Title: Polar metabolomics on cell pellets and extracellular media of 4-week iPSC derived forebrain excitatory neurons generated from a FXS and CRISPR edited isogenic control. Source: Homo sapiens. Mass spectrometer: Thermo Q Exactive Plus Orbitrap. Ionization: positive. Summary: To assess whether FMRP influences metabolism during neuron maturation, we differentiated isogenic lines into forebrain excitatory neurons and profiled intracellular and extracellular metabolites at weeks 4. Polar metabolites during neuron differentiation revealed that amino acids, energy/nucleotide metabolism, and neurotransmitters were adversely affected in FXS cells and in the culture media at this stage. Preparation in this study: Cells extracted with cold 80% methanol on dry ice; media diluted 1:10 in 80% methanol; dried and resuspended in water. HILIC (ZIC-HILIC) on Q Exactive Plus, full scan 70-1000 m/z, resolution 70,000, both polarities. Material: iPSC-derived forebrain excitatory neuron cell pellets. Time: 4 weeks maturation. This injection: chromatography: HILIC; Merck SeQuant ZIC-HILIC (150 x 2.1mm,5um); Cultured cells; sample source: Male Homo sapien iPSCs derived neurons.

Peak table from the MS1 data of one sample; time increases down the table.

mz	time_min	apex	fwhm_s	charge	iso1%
204.102	0.17	3.5e4	20	-	-
164.930	0.20	3.2e4	9	-	-
146.926	0.22	2.6e4	9	-	-
242.284	0.22	2.5e4	9	-	-
176.107	0.22	2.2e4	12	-	-
847.292	0.24	3.0e4	15	-	-
164.071	0.24	2.9e4	16	-	-
182.081	0.24	2.8e4	13	-	-
267.195	0.24	2.2e4	10	-	-
119.061	0.27	2.8e4	23	-	-
251.201	0.27	2.5e4	13	-	-
161.071	0.29	2.9e4	20	-	-
106.066	0.29	2.5e4	15	-	-
97.077	0.32	3.9e5	28	-	-
186.088	0.32	4.4e4	16	-	-
392.288	0.32	3.6e4	17	-	-
209.129	0.32	3.2e4	15	-	-
170.129	0.32	3.1e4	41	-	-
147.085	0.34	2.8e4	22	-	-
168.066	0.34	2.5e4	23	-	-
180.077	0.37	2.1e4	9	-	-
72.081	0.39	5.6e5	16	-	-
312.362	0.39	2.7e4	20	-	-
209.154	0.39	2.6e4	10	-	-
211.144	0.39	2.5e4	23	-	-
270.315	0.39	2.4e4	7	-	-
147.081	0.39	2.3e4	13	-	-
241.180	0.41	3.1e4	28	-	-
874.783	0.41	2.1e4	9	-	-
314.269	0.41	2.0e4	10	-	-
92.037	0.44	4.0e5	9	-	-
130.166	0.44	5.1e4	22	-	-
279.102	0.44	3.2e4	28	-	-
822.752	0.44	3.0e4	25	-	-
836.768	0.44	2.8e4	10	-	-
207.124	0.44	2.7e4	15	-	-
176.107	0.44	2.3e4	23	-	-
376.306	0.46	2.8e4	19	-	-
182.118	0.46	2.8e4	10	-	-
322.910	0.46	2.7e4	26	-	-
